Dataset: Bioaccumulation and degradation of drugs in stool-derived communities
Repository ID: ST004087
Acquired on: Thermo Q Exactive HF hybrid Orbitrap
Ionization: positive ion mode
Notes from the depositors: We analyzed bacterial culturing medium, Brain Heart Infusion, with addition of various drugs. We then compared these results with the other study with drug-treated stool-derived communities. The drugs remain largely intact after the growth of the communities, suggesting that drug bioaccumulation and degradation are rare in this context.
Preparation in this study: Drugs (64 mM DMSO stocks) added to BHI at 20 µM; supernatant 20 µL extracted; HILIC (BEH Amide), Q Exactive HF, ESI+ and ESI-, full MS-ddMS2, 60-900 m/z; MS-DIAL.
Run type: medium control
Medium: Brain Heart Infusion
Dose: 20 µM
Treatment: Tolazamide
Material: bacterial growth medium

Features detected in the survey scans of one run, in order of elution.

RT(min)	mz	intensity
1.35	344.0540	3.7e5
1.35	223.1442	1.6e6
1.36	86.0968	3.4e6
1.36	109.0763	2.7e6
1.36	201.1023	2.0e6
1.36	316.1867	1.5e6
1.36	136.0618	9.7e5
1.36	125.1075	8.7e5
1.36	169.1336	8.5e5
1.36	180.0880	6.5e5
1.36	253.1911	4.6e5
1.36	263.1064	4.4e5
1.36	259.0014	3.5e5
1.36	288.1959	3.2e5
1.37	251.1027	9.2e5
1.38	364.1850	6.1e5
1.38	286.1762	4.1e5
1.38	252.1092	4.6e6
1.38	74.0969	2.5e6
1.38	338.1689	5.4e5
1.38	223.1077	4.3e5
1.39	201.1234	1.9e6
1.40	279.1340	3.3e5
1.40	249.0845	7.3e5
1.40	263.1503	5.1e5
1.40	255.1339	4.7e5
1.40	537.5355	4.2e5
1.40	268.1449	3.3e5
1.41	161.0921	3.0e6
1.41	322.0485	1.2e6
1.41	197.0922	1.1e6
1.41	273.1598	4.4e5
1.42	397.2448	8.6e5
1.42	115.0868	6.3e5
1.42	507.1174	5.8e5
1.42	257.1133	5.3e5
1.42	190.1074	1.5e6
1.42	492.1178	9.7e5
1.42	172.0968	7.0e5
1.42	212.0934	5.5e5
1.42	143.0816	4.4e5
1.43	142.0975	9.4e5
1.43	250.0588	7.7e5
1.43	453.2709	3.5e5
1.43	460.1805	3.3e5
1.44	445.1806	5.0e5
1.44	232.1189	3.8e5
1.44	127.0615	8.4e5
1.45	316.1292	1.4e6
1.45	193.1336	9.3e5
1.46	125.0711	4.1e6
1.46	128.0820	3.2e6
1.46	130.0863	2.1e6
1.46	194.1540	1.6e6
1.46	246.1125	1.5e6
1.46	150.0914	7.5e5
1.46	254.1024	4.4e5
1.46	299.0325	3.7e5
1.46	413.2395	1.9e6
1.46	215.1025	1.7e6
1.46	435.2215	1.6e6
1.46	207.1241	7.4e5
1.46	430.2666	6.0e5
1.46	390.2021	4.7e5
1.46	202.1802	3.9e5
1.47	110.0351	9.8e5
1.47	312.0277	9.5e5
1.48	127.0615	8.2e5
1.48	214.1076	6.4e5
1.48	395.1595	5.4e5
1.48	128.0456	4.1e5
1.48	417.1415	3.6e5
1.50	218.1023	4.3e6
1.50	206.0458	1.8e6
1.50	200.0918	1.4e6
1.50	240.0842	5.4e5
1.50	222.0872	5.1e5
1.50	151.0615	3.2e5
1.50	104.1073	2.8e6
1.50	267.0774	1.2e6
1.50	225.1598	1.1e6
1.50	222.0197	9.0e5
1.50	186.0760	6.1e5
1.50	307.1499	5.7e5
1.50	338.3418	5.0e5
1.51	178.0975	1.4e6
1.51	244.1181	3.8e5
1.52	218.0847	8.7e5
1.53	248.1024	1.3e6
1.53	127.0391	1.2e6
1.53	198.0874	6.5e5
1.53	181.0608	1.2e6
1.53	572.3080	7.9e5
1.54	118.1228	1.7e6
1.55	312.1342	1.9e6
1.55	104.1073	4.2e6
1.55	142.1227	1.2e6
1.55	151.1230	4.2e5
1.55	61.2732	4.0e5
1.55	428.1522	3.5e5
1.56	130.0864	3.9e6
1.56	267.1452	3.2e6
1.56	154.0863	3.0e6
1.56	84.0812	2.3e6
1.56	332.2002	1.1e6
1.56	426.1904	6.7e5
1.56	287.1634	6.6e5
1.56	134.0966	5.6e5
1.56	71.0860	5.6e5
1.56	290.1533	4.5e5
1.57	181.0972	1.5e6
1.57	183.0765	5.3e5
1.57	558.2922	5.1e5
1.57	154.0499	4.4e5
1.58	191.0485	2.7e6
1.58	121.0762	2.0e6
1.58	154.0975	2.0e6
1.58	145.0761	1.5e6
1.58	230.0482	1.2e6
1.58	98.0968	1.2e6
1.58	366.1848	7.8e5
1.58	305.1528	6.1e5
1.58	273.1234	4.7e5
1.58	235.1078	4.4e5
1.58	269.1609	3.8e5
1.58	347.2076	3.4e5
1.59	138.0914	9.6e5
1.59	224.9958	4.3e5
1.59	202.1438	3.4e5
1.59	433.1753	3.2e5
1.59	101.1076	1.1e6
1.59	225.1233	1.0e6
1.59	144.1020	8.7e5
1.60	319.1184	4.3e6
1.60	237.1598	1.8e6
1.60	130.1227	1.0e6
1.60	174.0761	3.6e5
1.61	94.0655	4.5e6
1.61	148.0968	4.1e6
1.61	212.1282	1.4e6
1.61	380.1501	1.3e6
1.61	136.0508	6.4e5
1.61	361.1732	5.9e5
1.61	195.1228	4.2e5
1.61	256.1181	3.7e5
1.61	199.1442	3.3e5
1.61	211.1078	2.2e6
1.61	259.1441	9.0e5
1.61	228.1343	7.0e5
1.61	116.1072	5.6e5
1.61	345.2135	5.3e5
1.61	204.0868	5.1e5
1.61	117.0661	4.6e5
1.61	139.9633	4.2e5
1.61	192.1496	3.8e5
1.61	135.6167	3.8e5
1.61	645.3218	3.2e5
1.62	141.1023	3.1e6
1.62	195.1493	1.7e6
1.62	209.1285	1.2e6
1.62	257.1283	1.0e6
1.62	364.2231	6.9e5
1.62	215.9955	5.5e5
1.62	248.1127	5.5e5
1.62	185.0921	4.8e5
1.62	316.1498	4.7e5
1.62	331.2242	3.7e5
1.63	81.0174	2.6e6
1.63	463.2413	2.2e6
1.63	417.0958	7.5e5
1.63	449.2760	3.5e5
1.63	423.1323	3.5e5
1.63	140.0819	2.3e6
1.63	570.3135	1.5e6
1.63	113.1075	8.7e5
1.63	232.1445	8.5e5
1.63	374.1744	8.3e5
1.63	623.3400	8.0e5
1.63	181.9883	5.8e5
1.63	230.1400	5.8e5
1.63	236.1645	4.9e5
1.63	250.1286	4.8e5
1.63	136.5078	4.4e5
1.63	383.1675	4.3e5
1.63	251.1854	4.2e5
1.64	315.1451	1.4e6
1.64	277.0132	1.2e6
1.64	119.0354	9.7e5
1.64	235.9867	6.6e5
1.64	439.2552	6.2e5
1.64	350.1692	4.3e5
1.64	379.1065	3.7e5
1.64	146.0965	3.3e5
1.65	195.1129	2.3e6
1.65	165.1023	1.4e6
1.65	197.1285	1.3e6
1.65	227.1502	1.1e6
1.65	343.0588	8.6e5
1.65	155.1179	8.4e5
1.65	195.1686	8.4e5
1.65	284.1605	8.1e5
1.65	171.1128	7.7e5
1.65	271.1661	7.6e5
1.65	384.0854	6.8e5
1.65	60.7828	6.4e5
1.65	293.1469	4.8e5
1.65	60.7838	4.7e5
1.65	321.1477	4.3e5
1.65	244.1310	3.8e5
1.65	523.2167	3.2e5
1.66	338.0798	1.1e6
1.66	539.1800	7.3e5
1.66	115.1232	5.2e5
1.66	781.3048	3.9e5
1.66	328.9155	3.5e5
1.66	315.1704	3.5e5
1.66	69.0452	3.2e5
1.66	507.2430	1.1e6
1.66	360.2130	7.4e5
1.67	354.1344	3.1e6
1.67	169.0608	2.8e6
1.67	428.2143	1.2e6
1.67	340.1690	7.3e5
1.67	136.0740	6.2e5
1.67	149.0234	5.4e5
1.67	103.0545	4.6e5
1.67	302.1710	4.4e5
1.67	217.1071	3.7e5
1.68	222.1125	4.5e6
1.68	97.0764	2.9e6
1.68	258.1350	1.2e6
1.68	107.0705	9.6e5
1.68	241.0618	9.6e5
1.68	221.0755	8.3e5
1.68	115.0868	7.5e5
1.68	285.1440	7.3e5
1.68	275.1602	7.1e5
1.68	541.1228	6.9e5
1.68	265.1172	6.0e5
1.68	376.1866	5.7e5
1.68	158.0925	5.3e5
1.68	457.2657	5.2e5
1.68	536.3081	5.1e5
1.68	538.3236	4.4e5
1.68	287.0695	4.4e5
1.68	176.1070	4.0e5
1.68	461.2063	3.7e5
1.68	341.1570	3.3e5
1.68	208.0694	3.3e5
1.68	379.1725	3.4e6
1.68	267.1704	7.1e5
1.68	281.0332	5.5e5
1.68	99.0556	5.2e5
1.68	340.0228	5.2e5
1.69	159.0278	4.3e6
1.69	175.1191	7.8e5
1.69	147.1129	4.1e5
1.69	377.1003	3.7e5
1.70	100.1124	3.6e6
1.70	111.0555	3.2e6
1.70	278.1136	2.9e6
1.70	120.0558	2.9e6
1.70	155.0815	2.6e6
1.70	113.0348	2.3e6
1.70	229.1183	2.3e6
1.70	213.1234	1.7e6
1.70	220.0832	1.3e6
1.70	192.1595	1.2e6
1.70	345.0016	1.2e6
1.70	236.9706	1.2e6
1.70	175.0017	1.1e6
1.70	295.0663	9.9e5
1.70	179.1179	9.3e5
1.70	277.9971	8.6e5
1.70	170.0924	7.8e5
1.70	216.1019	6.4e5
1.70	253.1549	5.2e5
1.70	189.1135	5.1e5
1.70	355.1183	5.0e5
1.70	415.1977	5.0e5
1.70	324.2280	4.4e5
1.70	381.0491	3.5e5
1.70	182.1038	3.3e5
1.70	261.0872	3.3e5
1.70	484.0764	3.2e5
1.70	612.3501	3.2e5
1.70	102.1029	3.0e6
1.70	138.0429	2.7e6
1.70	118.1228	1.8e6
1.70	284.1395	1.7e6
1.70	128.0820	1.3e6
1.70	225.1598	1.2e6
1.70	245.0769	1.2e6
1.70	217.1183	1.0e6
1.70	486.1765	1.0e6
1.70	211.1441	9.2e5
1.70	188.1645	6.7e5
1.70	327.0081	5.8e5
1.70	346.1871	5.3e5
1.70	221.1284	4.1e5
1.70	322.1259	4.0e5
1.70	435.0348	4.0e5
1.70	192.1020	3.8e5
1.70	211.0901	3.7e5
1.70	510.2307	3.7e5
1.71	74.0969	3.6e6
1.71	254.1233	1.6e6
1.71	259.0790	7.9e5
1.71	297.1454	5.1e5
1.71	89.5072	4.7e5
1.71	163.0602	4.7e5
1.71	210.1349	4.2e5
1.71	119.0163	4.1e5
1.71	195.0990	4.0e5
1.71	260.1856	3.8e5
1.71	152.0706	3.7e5
1.71	243.1158	3.3e5
1.71	144.0808	1.8e6
1.71	161.1074	6.2e5
1.71	222.0847	6.0e5
1.71	134.0714	3.9e5
1.71	358.1233	3.5e5
1.71	101.0342	3.2e5
1.72	146.0713	2.9e6
1.72	458.0617	1.7e6
1.72	185.1285	5.9e5
1.72	67.2761	5.9e5
1.72	274.2741	5.7e5
1.72	87.0921	4.9e5
1.72	213.1346	4.3e5
1.72	67.2772	3.7e5
1.72	131.0605	3.4e5
1.73	67.0264	3.4e6
1.73	160.1081	1.5e6
1.73	136.0757	1.1e6
1.73	141.0005	9.2e5
1.73	302.1136	7.2e5
1.73	144.1131	5.5e5
1.73	95.0495	4.7e5
1.73	230.1289	4.4e5
1.73	313.1618	1.2e6
1.73	589.1198	1.1e6
1.73	163.0866	8.5e5
1.73	319.1612	6.8e5
1.73	350.1559	6.7e5
1.73	156.1383	6.1e5
1.73	130.1591	5.5e5
1.73	369.0318	3.5e5
1.74	128.1071	2.9e6
1.74	116.1435	2.5e6
1.74	245.1285	7.4e5
1.74	178.0862	4.7e5
1.74	146.1540	4.1e5
1.75	223.1440	4.6e6
1.75	98.5123	2.4e6
1.75	114.4086	2.0e6
1.75	522.1029	2.0e6
1.75	269.3383	7.3e5
1.75	266.8780	6.8e5
1.75	113.7258	1.9e6
1.76	368.0288	3.1e6
1.76	435.0821	2.3e6
1.76	363.0498	2.3e6
1.76	268.1875	1.7e6
1.76	213.0868	1.3e6
1.76	201.0870	1.2e6
1.76	296.0328	1.1e6
1.76	186.1237	1.1e6
1.76	229.0972	1.0e6
1.76	440.1085	9.2e5
1.76	100.0873	7.7e5
1.76	309.2286	6.8e5
1.76	113.7235	6.3e5
1.76	89.0601	5.8e5
1.76	301.1546	3.8e5
1.76	74.0605	3.5e5
1.77	230.1441	4.3e6
1.77	268.1173	2.4e6
1.77	136.0482	1.1e6
1.77	195.1605	1.1e6
1.77	635.1617	8.2e5
1.77	481.1237	6.0e5
1.77	89.1158	5.9e5
1.77	124.0757	5.6e5
1.77	327.0498	7.7e5
1.78	110.0203	3.9e6
1.78	255.0174	8.8e5
1.78	139.1230	6.2e5
1.78	193.0644	5.0e5
1.79	127.0868	1.1e6
1.79	269.1859	8.6e5
1.79	170.1288	6.6e5
1.79	89.5072	6.4e5
1.79	150.0584	5.2e5
1.79	106.0688	3.2e6
1.79	158.0271	1.4e6
1.79	292.1290	1.1e6
1.80	102.0916	3.8e6
1.80	261.1446	1.1e6
1.80	200.9958	4.7e5
